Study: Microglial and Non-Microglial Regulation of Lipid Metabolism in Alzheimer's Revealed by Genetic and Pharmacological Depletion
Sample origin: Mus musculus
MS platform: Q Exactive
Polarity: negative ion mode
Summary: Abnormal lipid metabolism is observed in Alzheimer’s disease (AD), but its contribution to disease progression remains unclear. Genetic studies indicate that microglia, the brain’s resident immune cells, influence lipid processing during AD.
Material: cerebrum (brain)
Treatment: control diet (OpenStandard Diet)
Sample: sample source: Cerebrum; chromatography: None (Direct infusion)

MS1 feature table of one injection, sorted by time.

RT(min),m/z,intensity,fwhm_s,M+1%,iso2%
1.42,643.368,1.8e4,5,-,-
1.42,571.109,1.8e4,5,-,-
1.42,584.950,1.8e4,4,-,-
1.42,783.464,1.8e4,10,-,-
1.42,564.535,1.7e4,5,-,-
1.42,659.401,1.6e4,5,-,-
1.42,846.526,1.6e4,10,-,-
1.42,675.940,1.5e4,14,-,-
1.42,673.415,1.5e4,4,-,-
1.42,971.940,1.5e4,10,-,-
1.42,605.456,1.5e4,14,-,-
1.42,685.305,1.5e4,8,-,-
1.42,621.354,1.5e4,6,-,-
1.42,759.477,1.4e4,5,-,-
1.42,670.460,1.4e4,17,-,-
1.42,615.409,1.4e4,5,-,-
1.42,927.935,1.3e4,4,-,-
1.42,588.348,1.3e4,13,-,-
1.42,966.850,1.2e4,19,-,-
1.42,666.443,1.1e4,5,-,-
1.42,612.097,1.0e4,14,-,-
1.42,604.966,9.9e3,7,-,-
1.44,726.500,3.5e4,6,-,-
1.44,760.986,2.8e4,7,-,-
1.44,834.569,2.2e4,6,-,-
1.44,713.493,2.1e4,12,-,-
1.44,744.553,2.1e4,5,-,-
1.44,828.460,2.1e4,4,-,-
1.44,836.575,2.0e4,14,-,-
1.44,778.574,1.9e4,5,-,-
1.44,861.593,1.8e4,5,-,-
1.44,973.836,1.7e4,10,-,-
1.44,874.606,1.5e4,12,-,-
1.44,553.209,1.4e4,8,-,-
1.44,785.489,1.2e4,5,-,-
1.44,591.462,1.2e4,8,-,-
1.44,900.858,1.1e4,5,-,-
1.44,674.396,1.1e4,7,-,-
1.46,723.477,3.0e4,5,78,-
1.46,772.485,2.9e4,8,-,-
1.46,813.547,2.4e4,14,-,-
1.46,740.008,1.7e4,9,-,-
1.46,571.383,1.7e4,10,-,-
1.46,712.484,1.7e4,14,-,-
1.46,721.336,1.7e4,7,-,-
1.46,882.848,1.3e4,11,-,-
1.46,584.475,1.2e4,15,-,-
1.46,709.942,1.1e4,4,-,-
1.46,862.557,1.1e4,7,-,-
1.46,573.434,1.0e4,8,-,-
1.46,746.486,3.1e4,6,-,-
1.46,773.994,3.0e4,10,-,-
1.46,564.337,2.3e4,4,-,-
1.46,872.839,1.5e4,9,-,-
1.46,598.360,1.3e4,6,-,-
1.46,731.420,1.2e4,4,-,-
1.46,627.446,1.1e4,6,-,-
1.46,677.571,6.2e3,7,-,-
1.48,907.532,1.0e4,9,-,-
1.48,572.351,8.4e3,3,-,-
1.49,559.472,2.7e4,7,-,-
1.49,675.431,1.7e4,6,-,-
1.49,557.456,1.6e4,9,-,-
1.49,712.987,1.6e4,7,-,-
1.49,802.957,1.4e4,9,-,-
1.49,729.562,1.4e4,7,-,-
1.49,617.300,1.3e4,4,-,-
1.49,582.516,1.1e4,4,-,-
1.49,804.575,1.0e4,4,-,-
1.51,845.609,9.0e3,5,-,-
1.51,697.409,8.2e3,3,-,-
1.52,892.643,1.8e4,11,-,-
1.52,749.434,1.1e4,3,-,-
1.53,591.476,1.8e4,13,-,-
1.53,721.335,1.3e4,6,-,-
1.53,622.956,1.6e4,9,-,-
1.53,986.931,1.2e4,5,-,-
1.53,747.496,1.1e4,3,-,-
1.53,942.806,1.1e4,4,-,-
1.53,796.542,9.6e3,6,-,-
1.53,912.564,8.2e3,5,-,-
1.53,632.375,8.0e3,4,-,-
1.54,657.384,1.2e4,7,-,-
1.54,651.405,1.1e4,6,-,-
1.54,983.843,1.0e4,3,-,-
1.54,779.576,9.1e3,5,-,-
1.55,943.538,2.8e4,16,52,-
1.55,749.477,2.2e4,5,-,-
1.55,555.440,2.0e4,9,-,-
1.55,834.560,1.7e4,5,-,-
1.55,742.385,1.6e4,4,-,-
1.55,586.493,1.4e4,3,-,-
1.55,621.354,1.4e4,4,-,-
1.55,917.486,1.3e4,10,-,-
1.55,781.531,1.1e4,4,-,-
1.55,560.474,1.1e4,6,-,-
1.55,585.507,1.1e4,5,-,-
1.55,627.281,1.0e4,8,-,-
1.55,577.445,1.0e4,5,-,-
1.55,670.460,9.6e3,3,-,-
